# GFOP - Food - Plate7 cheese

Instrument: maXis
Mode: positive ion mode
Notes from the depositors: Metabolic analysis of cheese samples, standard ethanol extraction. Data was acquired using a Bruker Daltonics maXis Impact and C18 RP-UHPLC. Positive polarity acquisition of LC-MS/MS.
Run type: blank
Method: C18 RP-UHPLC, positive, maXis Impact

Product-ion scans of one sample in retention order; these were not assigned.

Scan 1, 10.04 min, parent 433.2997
           mz    height (%)
===========================
     194.9958            25
     197.0119            79
     198.9929            46
     210.9896            18
     213.0061           100
     214.0057            24
     214.9856            50
     217.0010            27
     229.0019            84
     231.0154            30
     232.9976            32
     247.0125            53
     267.0878            24
     433.3017            26

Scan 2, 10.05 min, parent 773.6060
           mz    height (%)
===========================
     117.0890             6
     184.0714            34
     185.0794             4
     186.1234             4
     355.0709             4
     387.2506            14
     388.2740             4
     405.2602            17
     603.5347             4
     629.5652             4
     630.5574             6
     771.4971             4
     771.5694            10
     773.6086           100

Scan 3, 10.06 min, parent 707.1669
           mz    height (%)
===========================
     184.0739             7
     223.0646             7
     225.0480             6
     299.0608             8
     301.0594             6
     355.0716             7
     356.0707             4
     357.0687             9
     359.0256             5
     361.0273             6
     372.1067             5
     373.1036             4
     431.0829             4
     707.1693           100

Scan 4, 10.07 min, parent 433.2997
           mz    height (%)
===========================
     194.9963            34
     197.0117            82
     198.0125            23
     198.9931            51
     213.0065           100
     214.0074            25
     214.9867            60
     217.0008            23
     229.0015            82
     231.0166            29
     232.9975            28
     247.0113            56
     267.0894            27
     433.3005            34

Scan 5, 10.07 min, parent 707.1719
           mz    height (%)
===========================
     184.0720            10
     223.0644             5
     224.0645             6
     299.0667            11
     300.0691             6
     301.0598             7
     355.0663             6
     357.0688            14
     358.0672             7
     361.0271             9
     371.1089             4
     431.0894             5
     705.4601             6
     707.1693           100

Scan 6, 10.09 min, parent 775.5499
           mz    height (%)
===========================
     115.0756             7
     117.0923            12
     157.1200             7
     175.1356             9
     184.0728            40
     387.2480            16
     389.2516            10
     405.2623            15
     447.2936            13
     505.3341            17
     563.3789             7
     679.4545            10
     772.5999             7
     773.6086           100

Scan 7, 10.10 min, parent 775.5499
           mz    height (%)
===========================
     117.0901            22
     175.1310             9
     184.0745            21
     186.1241            10
     233.1752             9
     387.2510            17
     389.2537            13
     405.2616            24
     447.2945            19
     505.3290            13
     563.3749            18
     621.4230            16
     737.5058            14
     773.6071           100

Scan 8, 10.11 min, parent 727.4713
           mz    height (%)
===========================
      87.0428             3
     135.1170             3
     184.0739             7
     337.2758             4
     369.3495             6
     685.4493             2
     704.4671             6
     704.9705             3
     727.4724           100

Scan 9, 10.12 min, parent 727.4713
           mz    height (%)
===========================
      87.0448             2
     161.1332             2
     184.0726             3
     337.2748             3
     369.3523             3
     417.2549             1
     533.3336             2
     631.4883             1
     704.4642             3
     704.9736             2
     705.4733             2
     725.1425             2
     725.4450             2
     727.4713           100

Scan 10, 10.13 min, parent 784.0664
           mz    height (%)
===========================
     117.0909            11
     157.1023             6
     175.1330             9
     184.0742           100
     185.0766             6
     313.1953             7
     371.2377             6
     389.2527             6
     447.2917            11
     505.3455             8
     563.3717            10
     603.5385             9

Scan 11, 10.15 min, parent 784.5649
           mz    height (%)
===========================
     117.0880             6
     157.0994             5
     175.1280             6
     184.0737           100
     185.0706             6
     186.1213             8
     206.1373             5
     389.2555             8
     447.2923            13
     563.3757             6
     601.5093             6
     603.5329            10
     605.5545             5
     737.5075             8

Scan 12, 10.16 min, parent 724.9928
           mz    height (%)
===========================
      87.0450           100
     337.2694            54
     361.2734            43
     533.3452            67
     704.4666            71
     704.9620            64
     705.4647            45

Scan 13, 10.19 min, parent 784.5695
           mz    height (%)
===========================
     184.0727           100
     233.1774             7
     603.5383            10

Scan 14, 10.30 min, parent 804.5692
           mz    height (%)
===========================
     117.0917            14
     175.1314            11
     184.0738           100
     185.0769             9
     186.1268             7
     233.1732             7
     331.2109             6
     389.2555            12
     447.2971            12
     505.3347            15
     563.3787            15
     621.4153             8
     680.4628             6
     737.5041             7

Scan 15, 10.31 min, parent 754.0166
           mz    height (%)
===========================
     184.0753            86
     203.1309            41
     369.3588            44
     370.3626            48
     387.2437            42
     417.2468            61
     533.3299            47
     591.3721            46
     707.4559            41
     733.4938           100
     733.9918            78

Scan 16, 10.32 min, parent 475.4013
           mz    height (%)
===========================
     137.0088            28
     153.0023            34
     155.0171            30
     156.0202             9
     171.0146           100
     172.0153            15
     223.1156            29
     239.1124            13
     253.0421            25
     309.1055            10
     365.1680             9
     391.3076            14
     473.3440            14
     475.4016            15

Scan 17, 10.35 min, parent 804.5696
           mz    height (%)
===========================
     117.0899            31
     157.1043            20
     175.1336            24
     184.0724           100
     186.1237            18
     389.2489            32
     447.2908            27
     505.3390            35
     563.3791            19
     621.4203            30
     622.4303            16
     679.4615            23
     737.5070            17
     795.5399            20

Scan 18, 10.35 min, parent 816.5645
           mz    height (%)
===========================
     117.0910             2
     184.0738           100
     185.0769             6
     186.1231             2
     390.2551             1
     505.3253             1
     563.3795             2
     679.4624             1
     738.5082             1
     795.5382             2
     813.6970             2
     814.5530            15
     815.0531            13
     816.5641            85

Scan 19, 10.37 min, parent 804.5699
           mz    height (%)
===========================
     115.0768            10
     117.0912            29
     157.1035            14
     175.1326            18
     184.0736           100
     186.1263            10
     389.2543            33
     447.2944            18
     505.3324            16
     563.3791            21
     621.4180            19
     679.4561            14
     737.5021            14
     795.5387            10

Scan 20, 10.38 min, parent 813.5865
           mz    height (%)
===========================
     117.0915             3
     157.1067             1
     175.1317             2
     184.0733           100
     185.0769             7
     186.0827             2
     186.1229             2
     208.0005             2
     233.1763             2
     389.2486             2
     447.2903             2
     505.3345             2
     563.3765             2
     621.4073             2

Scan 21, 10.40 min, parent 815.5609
           mz    height (%)
===========================
     117.0876             2
     125.0013             1
     175.1322             1
     184.0734           100
     185.0771             7
     207.9981             2
     233.1723             1
     621.4140             1
     797.6971             2
     813.0699             2
     813.5228             2
     813.6243             2
     813.7105             2
     815.5610            79

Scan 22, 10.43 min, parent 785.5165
           mz    height (%)
===========================
      95.0842             2
     157.1248             2
     184.0744            22
     603.5378             2
     707.4528             2
     762.5255             3
     763.0104             4
     763.5194             2
     765.5092             2
     782.5105             2
     783.0345             3
     783.5170             3
     785.5149           100

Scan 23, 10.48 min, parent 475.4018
           mz    height (%)
===========================
     121.0143            11
     137.0084            26
     153.0046            25
     153.9991             8
     155.0181            60
     171.0133           100
     172.0147            21
     173.0138             7
     223.1188            19
     239.1110            18
     391.3074            13
     392.3106             8
     473.3482             8
     475.4054            20

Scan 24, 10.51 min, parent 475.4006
           mz    height (%)
===========================
     121.0126             8
     137.0069            15
     153.0038            23
     154.0020             7
     155.0180            26
     156.0195             8
     171.0140           100
     172.0134            11
     173.0107             8
     223.1202            16
     239.1184             8
     391.3046            13
     473.3457            10
     475.4034            11

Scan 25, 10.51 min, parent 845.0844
           mz    height (%)
===========================
     117.0907             1
     175.1281             1
     184.0724             5
     302.2064             1
     389.2511             2
     447.2968             3
     505.3347             1
     563.3723             1
     621.4179             2
     737.4940             1
     843.2594             1
     843.5692             7
     845.0855           100

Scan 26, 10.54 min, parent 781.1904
           mz    height (%)
===========================
     184.0703             9
     223.0612            14
     285.0109            10
     299.0620            15
     300.0660            14
     301.0610             8
     355.0709            26
     356.0673            12
     357.0695            19
     359.0239            10
     360.0286             8
     372.1047             8
     373.0969            16
     781.1887           100

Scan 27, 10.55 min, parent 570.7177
           mz    height (%)
===========================
     203.1108            15
     232.1309             8
     389.2517             5
     505.3416             5
     568.0364             5
     568.7136            20
     569.0408            29
     570.7188           100

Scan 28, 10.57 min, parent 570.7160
           mz    height (%)
===========================
     568.7100            19
     569.0461            31
     570.7165           100

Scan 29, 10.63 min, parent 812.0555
           mz    height (%)
===========================
      87.0445            14
     117.0903             8
     184.0730           100
     200.1242            10
     203.1282            10
     417.2484             8
     475.2898            20
     515.3293             8
     533.3314            13
     591.3748            13
     649.4081            15
     650.4166             8
     791.5260            11
     792.0305            13

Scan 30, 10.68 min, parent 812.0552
           mz    height (%)
===========================
     184.0748           100
     200.1192             7
     417.2500             8
     791.5211            17

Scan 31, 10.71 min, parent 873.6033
           mz    height (%)
===========================
     157.0975             1
     186.1206             2
     447.2941             1
     505.3344             2
     563.3780             2
     621.4282             3
     737.5014             2
     786.0654             2
     871.5766             2
     873.6031           100

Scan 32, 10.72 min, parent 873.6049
           mz    height (%)
===========================
     117.0899             1
     175.1322             2
     186.1233             1
     389.2519             2
     447.2934             2
     505.3311             2
     506.3356             1
     563.3746             2
     621.4175             2
     679.4575             2
     795.5672             1
     853.5784             1
     871.1079             2
     873.6028           100

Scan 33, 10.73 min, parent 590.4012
           mz    height (%)
===========================
     203.1127             6
     310.3069             4
     405.2271             4
     505.3239             4
     531.3449             4
     563.3766             6
     587.3874             6
     587.5526             5
     588.0101             4
     588.0563            21
     588.3930            22
     588.5532             7
     588.7283            11
     590.3984           100

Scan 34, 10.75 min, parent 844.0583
           mz    height (%)
===========================
      87.0437             2
      99.0794             1
     184.0739             2
     200.1226             2
     417.2495             2
     533.3275             1
     591.3826             2
     649.4103             2
     707.4693             1
     765.4914             2
     820.5480             2
     841.5483             1
     841.6216             2
     844.0576           100

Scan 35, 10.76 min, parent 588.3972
           mz    height (%)
===========================
     203.1143            32
     232.1313            11
     289.1355             5
     347.1760             6
     405.2207            13
     447.2886             8
     531.3579            12
     558.0189            31
     586.0461             7
     588.3943           100

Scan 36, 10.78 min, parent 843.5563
           mz    height (%)
===========================
      87.0427             1
     184.0743             2
     200.1194             3
     417.2412             2
     475.2934             3
     533.3184             2
     591.3688             2
     649.4183             3
     707.4542             1
     765.4968             2
     821.0523             2
     821.5652             2
     841.0681             1
     843.5563           100

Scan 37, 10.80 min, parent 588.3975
           mz    height (%)
===========================
     183.0733             8
     203.1164            14
     209.0743            10
     232.1298             8
     249.0963             9
     389.2473            13
     447.2930            12
     505.3296             8
     558.0196            40
     586.0479            12
     588.3947           100

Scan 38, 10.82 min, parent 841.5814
           mz    height (%)
===========================
      87.0403            55
     115.9653            57
     184.0710            53
     200.1185            64
     475.2862           100
     476.2843            53
     533.3209            91
     591.3806            91
     649.4211            70
     650.4215            81
     707.4590            75
     763.4766            51
     765.5080            66
     839.6257            56

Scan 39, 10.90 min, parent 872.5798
           mz    height (%)
===========================
     229.1457             3
     417.2439             3
     649.4106             3
     870.5961             3
     872.5770           100

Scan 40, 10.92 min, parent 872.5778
           mz    height (%)
===========================
      87.0458             2
      99.0802             1
     200.1224             1
     417.2445             2
     475.2851             2
     533.3276             2
     591.3716             2
     649.4146             3
     650.4222             2
     707.4502             1
     823.5328             1
     870.0809             1
     870.5895             2
     872.5773           100

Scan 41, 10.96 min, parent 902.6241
           mz    height (%)
===========================
     117.0909             2
     157.0982             2
     175.1337             2
     233.1780             1
     447.2937             3
     563.3744             3
     621.4174             2
     737.5034             2
     795.5515             1
     873.0768             2
     899.6270             1
     900.1204             3
     901.1199             1
     902.6248           100

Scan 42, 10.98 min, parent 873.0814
           mz    height (%)
===========================
     417.2506             2
     475.2874             4
     533.3319             2
     591.3771             2
     649.4014             2
     707.4549             3
     708.4710             1
     765.5005             2
     823.5202             1
     850.0699             1
     850.5785             1
     870.5889             2
     871.0833             2
     873.0789           100

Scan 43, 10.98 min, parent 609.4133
           mz    height (%)
===========================
     203.1116             4
     211.0576             9
     232.1282             3
     307.1099             2
     307.1438             2
     353.2774             4
     389.2536             3
     405.2250             2
     447.2896             4
     607.4092            24
     607.5213             2
     607.7413            24
     609.4124           100

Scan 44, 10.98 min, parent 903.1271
           mz    height (%)
===========================
     117.0915             3
     175.1351             1
     447.2908             2
     505.3325             2
     563.3762             2
     621.4240             2
     679.4613             1
     737.5096             2
     872.5817             2
     900.1140             1
     900.6418             1
     901.1241             1
     901.6118             5
     903.1263           100

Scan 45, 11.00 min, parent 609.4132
           mz    height (%)
===========================
     203.1126             3
     232.1304             2
     351.2240             2
     389.2563             3
     447.2887             2
     505.2714             2
     607.4054            19
     607.7416            20
     607.8456             2
     609.4123           100

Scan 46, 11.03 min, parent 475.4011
           mz    height (%)
===========================
     137.0088            22
     139.0223             7
     153.0047            27
     154.0051             7
     155.0192            33
     171.0143           100
     172.0160             7
     173.0133             9
     223.1176            23
     239.1077             6
     363.1707             7
     391.3057             8
     473.3443            16
     475.3994            12

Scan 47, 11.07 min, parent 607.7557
           mz    height (%)
===========================
     203.1139            64
     310.3051            50
     313.2080            47
     313.2769            51
     353.2600            43
     531.3596            91
     592.5060            46
     605.4210            89
     605.4708           100

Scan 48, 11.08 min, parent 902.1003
           mz    height (%)
===========================
      87.0464             2
     200.1208             4
     258.1624             2
     475.2888             4
     533.3426             2
     591.3713             2
     621.4170             2
     765.5054             3
     823.5369             2
     881.5867             2
     899.1244             2
     899.6254             4
     900.1208             2
     902.1009           100

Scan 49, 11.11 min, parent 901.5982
           mz    height (%)
===========================
     117.0921             1
     200.1254             1
     417.2444             2
     475.2932             2
     533.3333             2
     591.3700             2
     649.4140             3
     707.4571             2
     823.5424             1
     878.5972             1
     881.5826             2
     899.0981             2
     899.6240             2
     901.5991           100

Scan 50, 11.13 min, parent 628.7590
           mz    height (%)
===========================
     319.2252             3
     375.2559             5
     581.3328             3
     585.5370             3
     625.3035             3
     625.3849             5
     626.3131             4
     626.4202             3
     626.5114             3
     626.7588             9
     626.8983             3
     627.0927            17
     628.7609           100

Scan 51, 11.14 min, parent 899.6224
           mz    height (%)
===========================
      87.0431            41
     175.1323            31
     229.1432            46
     316.2095            26
     417.2398            35
     475.2855            75
     533.3279            45
     591.3787            47
     592.3777            27
     649.4162           100
     707.4572            36
     765.5006            60
     823.5468            31
     899.6155            44

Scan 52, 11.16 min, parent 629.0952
           mz    height (%)
===========================
     319.2273             8
     429.2872             2
     447.2893             2
     563.3850             2
     581.3376             2
     585.5270             2
     621.4179             3
     626.7548             7
     627.0912            10
     627.4218             6
     629.0958           100

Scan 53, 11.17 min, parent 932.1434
           mz    height (%)
===========================
     117.0885             2
     447.2941             2
     621.4139             2
     853.5806             2
     929.1409             3
     930.6306            12
     932.1476           100

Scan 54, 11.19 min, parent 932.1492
           mz    height (%)
===========================
     186.1223             1
     505.3320             2
     563.3774             1
     621.4197             3
     679.4550             2
     737.5142             3
     795.5443             1
     853.5871             2
     929.1567             1
     929.6699             2
     930.6264             9
     932.1478           100

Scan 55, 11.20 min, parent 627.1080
           mz    height (%)
===========================
     203.1137            10
     351.2260             7
     380.2493             7
     438.2798             7
     447.2905            16
     505.3338             7
     564.3899            10
     623.3708            12
     624.0366           100
     624.3777            32
     625.0387            16
     625.3173             7
     625.4078            13
     625.4894             7

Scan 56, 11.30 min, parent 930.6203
           mz    height (%)
===========================
      87.0443             2
      99.0800             1
     417.2480             3
     475.2968             2
     533.3307             2
     534.3442             1
     591.3793             2
     649.4134             2
     707.4568             3
     765.5046             3
     823.5417             2
     928.1512             2
     928.6398             2
     930.6189           100

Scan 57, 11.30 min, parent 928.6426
           mz    height (%)
===========================
      87.0448            64
      99.0816            58
     117.0921            49
     200.1196            52
     206.1378            40
     417.2508            67
     475.2942            78
     533.3311            78
     591.3756            66
     649.4158            62
     707.4534            60
     823.5536            47
     881.5799            56
     928.6422           100

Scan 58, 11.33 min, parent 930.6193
           mz    height (%)
===========================
      99.0796             1
     359.2019             2
     417.2409             2
     475.2899             2
     533.3287             4
     591.3738             2
     649.4210             3
     707.4537             2
     765.4904             1
     823.5414             2
     881.5856             2
     928.1375             2
     928.6405             3
     930.6207           100

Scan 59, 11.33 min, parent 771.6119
           mz    height (%)
===========================
     489.3416             6
     515.3738             9
     769.4636             8
     769.5555             6
     771.6126           100

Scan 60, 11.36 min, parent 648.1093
           mz    height (%)
===========================
     645.4845             6
     646.4416             9
     646.5106             7
     648.1077           100

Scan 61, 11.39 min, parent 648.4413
           mz    height (%)
===========================
     405.2161             2
     645.5124             4
     646.1006            17
     646.4384            15
     646.5303             3
     646.7697            11
     648.4417           100

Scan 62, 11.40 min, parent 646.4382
           mz    height (%)
===========================
     203.1111            14
     390.2555            11
     405.2200            11
     409.2674            10
     438.2893            12
     447.3018            16
     525.3557            14
     563.3718            14
     643.5008            12
     646.4366           100

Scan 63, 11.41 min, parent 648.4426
           mz    height (%)
===========================
     203.1124             1
     232.1343             1
     264.2697             2
     331.2069             2
     347.1867             1
     447.2898             1
     496.3289             1
     505.3487             1
     632.4287             1
     645.5092             1
     646.1068            14
     646.4371            15
     646.7707            10
     648.4427           100

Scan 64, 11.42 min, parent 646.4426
           mz    height (%)
===========================
     186.1230             6
     203.1124             9
     347.1758            12
     389.2560             7
     405.2152            11
     406.2501             6
     409.2750             7
     447.2969             9
     467.3093             9
     496.3369             8
     496.8249             7
     505.3284             8
     632.4156             9
     646.4379           100

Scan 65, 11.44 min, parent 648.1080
           mz    height (%)
===========================
     117.0903             2
     194.1073             2
     232.1346             2
     264.2676             3
     380.2371             1
     405.2247             1
     496.3247             3
     505.3339             2
     563.3774             3
     632.4163             1
     645.4977             2
     646.1009            15
     646.4378            17
     648.1069           100

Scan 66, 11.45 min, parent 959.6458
           mz    height (%)
===========================
     115.0749             2
     175.1330             3
     200.1210             4
     563.3736             3
     649.4210             2
     765.5005             3
     795.5479             4
     957.6479             5
     959.6439           100

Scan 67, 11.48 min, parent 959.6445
           mz    height (%)
===========================
      99.0813             2
     157.1089             2
     157.1252             3
     200.1263             2
     591.3720             2
     649.4204             3
     679.4685             2
     707.4518             2
     765.4966             3
     823.5397             3
     930.6162             2
     957.1728             3
     957.6602             3
     959.6418           100

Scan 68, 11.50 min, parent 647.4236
           mz    height (%)
===========================
     117.0917             4
     203.1117             5
     264.2630             6
     371.2430             5
     409.2661             4
     438.2913             8
     475.2815             4
     505.3416             7
     563.3808             5
     621.4171             4
     632.0910             6
     632.7695             5
     645.4898             4
     647.4244           100

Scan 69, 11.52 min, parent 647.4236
           mz    height (%)
===========================
     175.1328             8
     203.1105             7
     264.2684             6
     389.2560             8
     438.2904             8
     447.3037             9
     505.3317             8
     563.3769            10
     632.0778             7
     632.4191             6
     645.4027             9
     645.4610             5
     645.7523             5
     647.4246           100

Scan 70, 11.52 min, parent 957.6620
           mz    height (%)
===========================
      87.0442            55
     157.1213            54
     186.1292            57
     200.1224            76
     475.2895            77
     533.3328            60
     649.4161            76
     707.4495            68
     708.4616            54
     765.4932            73
     766.5010            58
     881.5804            58
     936.6495            61
     957.6549           100

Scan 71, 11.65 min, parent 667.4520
           mz    height (%)
===========================
     389.2512             2
     438.2955             2
     651.7665             4
     652.1015             2
     665.3999             2
     665.4570             4
     665.5300             9
     665.7894             3
     667.4532           100

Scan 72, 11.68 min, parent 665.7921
           mz    height (%)
===========================
     136.0614            67
     165.0855            60
     203.1124            59
     214.1209            63
     311.2953            49
     380.2397            52
     438.2996            80
     505.3379            60
     563.3783            52
     621.4255            61
     651.7830           100
     652.0983            69
     663.4659            80
     663.5371            56

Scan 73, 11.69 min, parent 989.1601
           mz    height (%)
===========================
     533.3331             3
     591.3528             3
     765.4819             2
     765.5197             3
     939.6171             2
     986.6910             3
     987.1793             3
     989.1654           100

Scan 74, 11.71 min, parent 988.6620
           mz    height (%)
===========================
      99.0834             2
     533.3274             2
     737.4980             2
     765.5064             2
     823.5553             3
     881.5719             3
     901.5937             2
     986.1849             3
     986.6798             5
     988.6617           100

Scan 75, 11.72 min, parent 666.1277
           mz    height (%)
===========================
      87.0416            53
     203.1116            62
     214.1284            75
     359.2177            64
     409.2697            51
     438.7958            57
     467.3053            73
     475.2938            49
     496.3340            53
     505.3304            55
     621.4168            62
     651.4344            80
     651.7700           100
     652.1065            73

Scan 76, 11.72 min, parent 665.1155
           mz    height (%)
===========================
     155.0915            63
     203.1121            72
     319.1998            64
     371.2406            61
     380.2523            95
     389.2507            77
     447.3029            64
     452.2825            62
     467.3169           100
     510.8346            65
     651.4502            70
     651.7771            82
     652.4380            61
     663.4699            74

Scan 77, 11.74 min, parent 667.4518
           mz    height (%)
===========================
     117.0926             2
     203.1151             1
     389.2430             1
     394.2418             1
     438.2904             2
     447.2970             2
     475.2884             2
     563.3798             2
     651.4372             2
     651.7792             2
     665.4512            11
     665.5345            14
     665.7839            12
     667.4526           100

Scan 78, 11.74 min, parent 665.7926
           mz    height (%)
===========================
     157.1215            19
     203.1100            15
     389.2479            11
     447.3002            12
     467.3051            13
     496.3381            15
     505.3416            16
     563.3772            14
     621.4116            13
     651.4338            28
     651.7737            19
     652.1077            26
     663.5128            14
     665.7827           100

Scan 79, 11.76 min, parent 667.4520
           mz    height (%)
===========================
     313.2014             1
     347.1762             1
     380.2479             1
     389.2525             1
     409.2692             1
     447.3037             1
     505.3332             1
     563.3765             1
     621.4223             2
     651.4382             2
     651.7698             2
     665.4489             8
     665.7850             9
     667.4538           100

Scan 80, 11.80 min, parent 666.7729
           mz    height (%)
===========================
     371.2383             6
     389.2519             8
     409.2634            11
     438.2843             7
     447.2870             9
     467.3086            16
     495.2605            10
     505.3399             8
     525.3481             8
     607.3863             7
     646.4495             7
     652.1089             6
     664.4870             7
     666.7742           100

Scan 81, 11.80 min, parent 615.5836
           mz    height (%)
===========================
     281.2474             3
     615.5829           100

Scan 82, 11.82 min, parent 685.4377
           mz    height (%)
===========================
     685.4379           100

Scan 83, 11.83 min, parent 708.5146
           mz    height (%)
===========================
     439.2005            10
     495.2654            63
     496.2726            15
     551.3304            86
     552.3344            30
     607.3912           100
     608.3978            52
     609.4004             7
     663.4539            84
     664.4593            46
     665.4605             9
     687.4833             8
     705.4789             8
     708.5118            12

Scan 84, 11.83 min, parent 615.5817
           mz    height (%)
===========================
     614.5577             2
     615.4409             2
     615.5826           100

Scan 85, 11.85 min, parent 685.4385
           mz    height (%)
===========================
     685.4380           100

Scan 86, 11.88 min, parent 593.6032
           mz    height (%)
===========================
     282.2794             6
     309.3257            13
     310.3123           100
     311.3122            31
     312.3154             7
     327.3356            37
     328.3456             8
     433.3013             4
     591.3754             4
     593.5977             7

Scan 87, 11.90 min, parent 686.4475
           mz    height (%)
===========================
     423.2605             2
     533.3295             2
     671.4573             4
     671.7908             2
     683.3809             2
     683.4478             3
     684.4493             3
     684.8015             4
     686.4506           100

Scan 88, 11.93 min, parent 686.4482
           mz    height (%)
===========================
     365.2260             2
     475.2918             2
     481.3175             2
     617.5152             2
     649.4175             2
     670.7902             3
     671.1235             3
     671.4604             2
     671.7872             2
     683.4398             3
     684.7996             2
     686.4521           100

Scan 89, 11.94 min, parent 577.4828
           mz    height (%)
===========================
     575.4158             4
     577.4832           100

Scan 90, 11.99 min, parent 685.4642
           mz    height (%)
===========================
     197.1203            32
     394.2408            33
     409.2699            39
     417.2556            31
     438.2836            40
     467.3191            38
     467.8132            38
     559.5186           100
     621.3503            32
     649.4245            38
     670.7862            98
     671.1173            88
     683.3767            30
     683.4390            72

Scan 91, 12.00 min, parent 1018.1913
           mz    height (%)
===========================
    1017.6820            79
    1018.1877           100
